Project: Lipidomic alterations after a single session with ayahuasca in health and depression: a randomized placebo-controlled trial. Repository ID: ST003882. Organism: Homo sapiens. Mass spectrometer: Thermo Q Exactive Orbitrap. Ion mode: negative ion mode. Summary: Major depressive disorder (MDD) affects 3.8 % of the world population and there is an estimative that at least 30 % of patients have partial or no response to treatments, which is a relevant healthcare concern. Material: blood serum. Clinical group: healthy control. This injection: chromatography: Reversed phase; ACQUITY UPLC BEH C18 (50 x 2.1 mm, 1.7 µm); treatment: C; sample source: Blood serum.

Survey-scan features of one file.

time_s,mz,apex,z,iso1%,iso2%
526,241.144,1.9e5,-,-,-
526,116.579,1.8e5,-,-,-
526,319.033,1.8e5,-,-,-
526,173.045,1.8e5,-,-,-
526,375.166,1.7e5,-,-,-
526,418.914,1.6e5,-,-,-
526,141.092,1.4e5,-,-,-
526,588.307,1.4e5,-,-,-
526,267.233,1.3e5,-,-,-
527,531.285,4.5e5,-,-,-
527,137.027,3.6e5,-,-,-
527,840.576,3.4e5,-,-,-
527,141.011,3.4e5,-,-,-
527,525.309,2.8e5,-,-,-
527,793.568,2.7e5,-,-,-
527,637.305,2.6e5,-,-,-
527,580.339,2.4e5,-,-,-
527,257.140,2.3e5,-,-,-
527,479.305,2.1e5,-,-,-
527,551.343,1.9e5,-,-,-
527,159.102,1.8e5,-,-,-
527,449.099,1.7e5,-,-,-
527,434.860,1.6e5,-,-,-
527,224.993,1.6e5,-,-,-
527,116.453,1.4e5,-,-,-
528,217.108,1.8e5,-,-,-
528,517.301,1.7e5,-,-,-
528,155.108,1.5e5,-,-,-
528,259.155,1.5e5,-,-,-
528,387.270,1.2e5,-,-,-
528,285.271,2.4e5,-,-,-
528,228.045,2.3e5,-,-,-
528,343.176,1.8e5,-,-,-
528,126.905,1.7e5,-,-,-
528,411.348,1.5e5,-,-,-
528,221.999,1.5e5,-,-,-
528,215.165,1.2e5,-,-,-
529,317.160,1.8e5,-,-,-
529,140.972,1.8e5,-,-,-
529,360.016,1.7e5,-,-,-
529,157.050,1.5e5,-,-,-
529,298.247,1.3e5,-,-,-
529,245.997,1.3e5,-,-,-
530,202.029,3.2e5,-,-,-
530,173.082,1.5e5,-,-,-
530,127.996,1.3e5,-,-,-
531,548.259,3.1e5,-,-,-
531,297.280,3.0e5,-,-,-
531,357.192,2.2e5,-,-,-
531,227.165,2.1e5,-,-,-
531,299.150,1.8e5,-,-,-
531,229.108,1.7e5,-,-,-
531,356.965,1.6e5,-,-,-
531,259.119,1.3e5,-,-,-
531,229.144,1.0e5,-,-,-
532,276.943,1.5e5,-,-,-
532,168.020,1.3e5,-,-,-
533,544.231,2.8e5,-,-,-
533,616.272,2.6e5,-,-,-
533,215.129,2.3e5,-,-,-
533,274.962,1.9e5,-,-,-
533,329.160,1.9e5,-,-,-
533,387.329,1.8e5,-,-,-
533,196.994,1.5e5,-,-,-
533,463.293,1.4e5,-,-,-
533,158.989,1.3e5,-,-,-
533,595.276,3.8e5,-,-,-
533,484.265,3.7e5,-,-,-
533,548.314,2.8e5,-,-,-
533,637.305,2.5e5,-,-,-
533,270.252,2.1e5,-,-,-
533,364.985,2.1e5,-,-,-
534,203.029,2.4e5,-,-,-
534,537.487,1.7e5,-,-,-
534,162.020,1.6e5,-,-,-
534,558.301,1.6e5,-,-,-
534,174.962,9.9e4,-,-,-
535,495.337,4.5e5,-,-,-
535,465.361,3.9e5,-,-,-
535,693.247,3.8e5,-,-,-
535,123.902,2.0e5,-,-,-
535,412.896,2.0e5,-,-,-
535,178.095,1.5e5,-,-,-
535,113.061,1.4e5,-,-,-
535,311.901,1.2e5,-,-,-
535,417.341,3.3e5,-,-,-
535,141.011,3.1e5,-,-,-
535,408.286,2.2e5,-,-,-
535,567.224,1.8e5,-,-,-
535,476.985,1.6e5,-,-,-
535,125.097,1.6e5,-,-,-
535,403.233,1.4e5,-,-,-
535,545.228,1.4e5,-,-,-
535,116.921,1.1e5,-,-,-
535,197.309,1.0e5,-,-,-
536,563.275,3.4e5,-,-,-
536,548.258,3.2e5,-,-,-
536,519.349,3.1e5,-,-,-
536,431.227,1.9e5,-,-,-
536,415.198,1.4e5,-,-,-
537,465.581,4.5e5,-,-,-
537,257.103,1.8e5,-,-,-
537,217.090,1.4e5,-,-,-
537,287.114,1.1e5,-,-,-
537,180.067,1.1e5,-,-,-
538,137.027,4.1e5,-,-,-
538,671.296,3.6e5,-,-,-
538,215.010,2.1e5,-,-,-
538,300.263,1.7e5,-,-,-
538,913.556,1.7e5,-,-,-
538,694.248,2.1e5,-,-,-
538,366.270,1.9e5,-,-,-
538,801.264,1.5e5,-,-,-
538,343.176,1.5e5,-,-,-
538,605.251,1.4e5,-,-,-
538,229.044,1.1e5,-,-,-
539,304.964,2.8e5,-,-,-
539,693.301,2.5e5,-,-,-
539,425.364,1.9e5,-,-,-
539,116.204,1.6e5,-,-,-
540,389.290,2.2e5,-,-,-
540,126.905,1.4e5,-,-,-
540,412.951,1.3e5,-,-,-
541,445.267,2.8e5,-,-,-
541,217.014,4.1e5,-,-,-
541,345.156,1.8e5,-,-,-
541,213.016,1.4e5,-,-,-
541,216.916,1.4e5,-,-,-
541,285.135,1.2e5,-,-,-
542,465.033,4.6e5,-,-,-
542,202.029,3.1e5,-,-,-
542,466.265,2.4e5,-,-,-
542,203.030,2.3e5,-,-,-
542,793.568,2.2e5,-,-,-
542,387.203,2.2e5,-,-,-
542,396.983,2.0e5,-,-,-
542,588.306,1.9e5,-,-,-
542,558.304,1.4e5,-,-,-
542,694.302,1.4e5,-,-,-
542,289.129,1.3e5,-,-,-
542,562.290,1.2e5,-,-,-
543,855.591,2.3e5,-,-,-
543,629.339,2.3e5,-,-,-
543,239.129,2.0e5,-,-,-
543,731.477,1.9e5,-,-,-
543,826.598,1.5e5,-,-,-
543,485.213,1.5e5,-,-,-
543,465.049,2.9e5,-,-,-
543,255.949,2.2e5,-,-,-
543,466.579,2.0e5,-,-,-
543,509.315,1.9e5,-,-,-
543,315.181,1.7e5,-,-,-
543,378.059,1.5e5,-,-,-
543,408.287,1.4e5,-,-,-
543,112.002,1.3e5,-,-,-
543,353.342,1.3e5,-,-,-
544,717.462,1.8e5,-,-,-
544,264.946,1.8e5,-,-,-
544,393.171,1.4e5,-,-,-
544,209.067,1.2e5,-,-,-
545,228.045,3.1e5,-,-,-
545,465.234,2.6e5,-,-,-
545,437.025,2.1e5,-,-,-
545,564.278,2.0e5,-,-,-
545,695.247,1.6e5,-,-,-
545,628.344,1.5e5,-,-,-
545,255.124,1.4e5,-,-,-
545,571.313,1.1e5,-,-,-
546,625.287,1.8e5,-,-,-
546,369.301,1.8e5,-,-,-
546,466.046,1.6e5,-,-,-
546,490.872,1.6e5,-,-,-
546,112.982,1.6e5,-,-,-
546,677.291,1.5e5,-,-,-
546,140.972,1.4e5,-,-,-
546,619.324,1.5e5,-,-,-
546,532.287,1.4e5,-,-,-
546,463.293,1.3e5,-,-,-
547,633.494,1.8e5,-,-,-
547,487.209,1.8e5,-,-,-
547,684.597,1.6e5,-,-,-
547,209.004,1.3e5,-,-,-
547,182.989,1.2e5,-,-,-
547,224.023,1.1e5,-,-,-
549,586.334,2.6e5,-,-,-
549,465.031,2.4e5,-,-,-
549,433.316,2.0e5,-,-,-
549,274.962,1.7e5,-,-,-
549,200.945,1.4e5,-,-,-
549,141.092,1.4e5,-,-,-
549,127.040,1.2e5,-,-,-
549,465.575,4.2e5,-,-,-
549,137.027,3.9e5,-,-,-
549,547.295,3.4e5,-,-,-
549,582.377,2.7e5,-,-,-
549,698.328,2.1e5,-,-,-
549,537.488,1.9e5,-,-,-
549,495.318,1.7e5,-,-,-
549,635.561,1.5e5,-,-,-
549,577.521,1.5e5,-,-,-
549,243.160,1.2e5,-,-,-
550,522.238,1.8e5,-,-,-
550,196.994,1.5e5,-,-,-
550,429.212,1.4e5,-,-,-
550,567.224,1.2e5,-,-,-
551,816.575,2.0e5,-,-,-
551,479.306,1.8e5,-,-,-
551,116.929,1.7e5,-,-,-
551,299.186,1.5e5,-,-,-
551,371.208,1.5e5,-,-,-
551,298.247,1.3e5,-,-,-
551,301.980,1.1e5,-,-,-
551,381.374,3.0e5,-,-,-
551,375.203,1.4e5,-,-,-
551,301.011,1.3e5,-,-,-
551,213.077,1.1e5,-,-,-
551,280.974,1.1e5,-,-,-
552,465.047,3.1e5,-,-,-
552,441.019,2.1e5,-,-,-
552,141.012,1.9e5,-,-,-
552,224.993,1.9e5,-,-,-
552,579.535,1.8e5,-,-,-
552,588.307,1.7e5,-,-,-
552,229.108,1.5e5,-,-,-
552,248.080,1.4e5,-,-,-
552,389.182,1.4e5,-,-,-
552,466.044,1.4e5,-,-,-
552,428.915,1.4e5,-,-,-
552,508.481,1.3e5,-,-,-
552,826.598,1.1e5,-,-,-
553,234.158,2.2e5,-,-,-
553,603.306,2.0e5,-,-,-
553,287.045,1.7e5,-,-,-
553,300.263,1.3e5,-,-,-
553,421.291,1.2e5,-,-,-
553,194.928,1.1e5,-,-,-
553,201.077,1.9e5,-,-,-
553,209.969,1.9e5,-,-,-
553,363.042,1.6e5,-,-,-
553,787.597,1.4e5,-,-,-
553,126.987,1.3e5,-,-,-
554,217.088,2.0e5,-,-,-
554,180.067,1.7e5,-,-,-
554,113.061,1.4e5,-,-,-
554,461.240,1.3e5,-,-,-
554,234.976,1.2e5,-,-,-
555,217.014,4.2e5,-,-,-
555,211.134,2.4e5,-,-,-
555,301.078,1.6e5,-,-,-
555,173.118,8.4e4,-,-,-
556,637.306,2.4e5,-,-,-
556,863.565,1.7e5,-,-,-
556,126.905,1.7e5,-,-,-
556,363.202,1.7e5,-,-,-
556,635.562,1.1e5,-,-,-
557,465.040,2.8e5,-,-,-
557,283.192,1.7e5,-,-,-
557,285.271,1.5e5,-,-,-
557,496.340,1.2e5,-,-,-
557,364.889,1.2e5,-,-,-
558,639.568,4.2e5,1,46,-
558,442.979,1.6e5,-,-,-
558,137.024,1.5e5,-,-,-
558,217.017,1.4e5,-,-,-
558,122.033,1.3e5,-,-,-
558,411.348,1.3e5,-,-,-
558,141.024,1.1e5,-,-,-
559,642.542,1.9e5,-,-,-
559,202.997,1.8e5,-,-,-
559,548.314,1.7e5,-,-,-
559,615.522,1.5e5,-,-,-
559,433.209,1.3e5,-,-,-
559,690.365,1.1e5,-,-,-
559,407.266,1.1e5,-,-,-
559,224.023,1.0e5,-,-,-
559,659.550,1.0e5,-,-,-
559,865.579,3.7e5,1,48,-
559,224.993,1.9e5,-,-,-
559,412.951,1.6e5,-,-,-
559,681.301,1.6e5,-,-,-
559,343.176,1.2e5,-,-,-
559,270.252,1.2e5,-,-,-
560,403.197,1.9e5,-,-,-
560,327.145,1.0e5,-,-,-
560,209.934,9.8e4,-,-,-
561,229.144,1.5e5,-,-,-
561,354.014,1.4e5,-,-,-
561,148.970,1.4e5,-,-,-
561,264.946,1.4e5,-,-,-
561,475.254,1.2e5,-,-,-
561,213.015,1.1e5,-,-,-
561,363.042,9.5e4,-,-,-
561,331.176,1.5e5,-,-,-
561,159.976,1.5e5,-,-,-
561,566.380,1.4e5,-,-,-
561,173.082,1.3e5,-,-,-
561,285.207,9.2e4,-,-,-
562,471.291,2.4e5,-,-,-
562,178.095,1.7e5,-,-,-
562,194.989,1.4e5,-,-,-
562,487.290,1.3e5,-,-,-
562,522.238,1.2e5,-,-,-
562,209.067,9.9e4,-,-,-
563,276.931,1.4e5,-,-,-
563,267.233,1.4e5,-,-,-
563,375.203,1.3e5,-,-,-
563,301.129,1.2e5,-,-,-
563,294.179,1.0e5,-,-,-
563,341.196,9.8e4,-,-,-
564,371.171,1.5e5,-,-,-
564,378.985,1.4e5,-,-,-
564,200.174,1.6e5,-,-,-
564,127.040,1.4e5,-,-,-
564,353.342,1.1e5,-,-,-
564,178.123,8.8e4,-,-,-
565,127.076,1.4e5,-,-,-
565,268.902,1.4e5,-,-,-
565,271.228,1.3e5,-,-,-
565,245.997,1.3e5,-,-,-
565,194.928,1.2e5,-,-,-
565,287.911,1.1e5,-,-,-
565,428.915,9.3e4,-,-,-
565,666.317,9.3e4,-,-,-
566,168.020,1.9e5,-,-,-
566,562.288,1.4e5,-,-,-
566,227.129,1.3e5,-,-,-
566,535.386,1.5e5,-,-,-
566,558.302,1.5e5,-,-,-
566,283.155,1.4e5,-,-,-
566,466.041,9.5e4,-,-,-
567,473.384,2.3e5,1,48,-
567,479.374,2.0e5,-,-,-
567,449.098,1.7e5,-,-,-
567,508.481,1.5e5,-,-,-
567,379.252,1.4e5,-,-,-
568,541.347,1.8e5,-,-,-
568,336.964,1.4e5,-,-,-
568,209.004,1.4e5,-,-,-
568,364.889,1.4e5,-,-,-
568,311.902,1.3e5,-,-,-
568,204.026,1.1e5,-,-,-
568,285.207,1.1e5,-,-,-
568,489.269,1.0e5,-,-,-
568,548.298,8.8e4,-,-,-
569,893.610,1.4e5,-,-,-
569,361.012,1.2e5,-,-,-
569,742.299,1.2e5,-,-,-
569,363.043,1.1e5,-,-,-
569,690.364,9.9e4,-,-,-
569,231.087,9.2e4,-,-,-
569,871.626,2.9e5,-,-,-
569,803.262,1.6e5,-,-,-
569,259.119,1.5e5,-,-,-
569,486.310,1.5e5,-,-,-
569,241.181,1.3e5,-,-,-
569,619.326,1.3e5,-,-,-
569,484.264,1.3e5,-,-,-
569,187.134,1.3e5,-,-,-
569,371.208,1.2e5,-,-,-
569,568.353,1.2e5,-,-,-
569,364.985,1.2e5,-,-,-
569,168.030,1.1e5,-,-,-
570,465.577,2.1e5,-,-,-
570,441.018,2.0e5,-,-,-
570,256.946,1.7e5,-,-,-
570,169.017,1.1e5,-,-,-
570,282.252,1.0e5,-,-,-
571,547.296,1.9e5,-,-,-
571,665.583,1.9e5,-,-,-
571,314.916,1.2e5,-,-,-
572,623.562,1.8e5,-,-,-
572,217.017,1.5e5,-,-,-
572,216.004,1.2e5,-,-,-
572,299.187,9.8e4,-,-,-
572,870.623,3.9e5,-,-,-
572,563.283,2.1e5,-,-,-
572,465.036,1.5e5,-,-,-
572,159.103,1.3e5,-,-,-
572,141.024,1.2e5,-,-,-
573,920.631,1.6e5,-,-,-
573,113.061,1.4e5,-,-,-
573,298.247,1.3e5,-,-,-
573,289.129,1.1e5,-,-,-
573,510.918,8.8e4,-,-,-
574,173.118,1.6e5,-,-,-
574,159.975,1.6e5,-,-,-
574,428.915,1.5e5,-,-,-
574,503.286,1.5e5,-,-,-
574,471.291,1.4e5,-,-,-
574,343.176,1.3e5,-,-,-
574,317.197,1.3e5,-,-,-
574,375.203,1.2e5,-,-,-
574,392.905,1.1e5,-,-,-
574,448.997,1.1e5,-,-,-
574,550.840,9.1e4,-,-,-
574,465.570,1.3e5,-,-,-
574,118.918,1.3e5,-,-,-
574,341.233,8.3e4,-,-,-
575,225.113,1.4e5,-,-,-
575,221.999,1.2e5,-,-,-
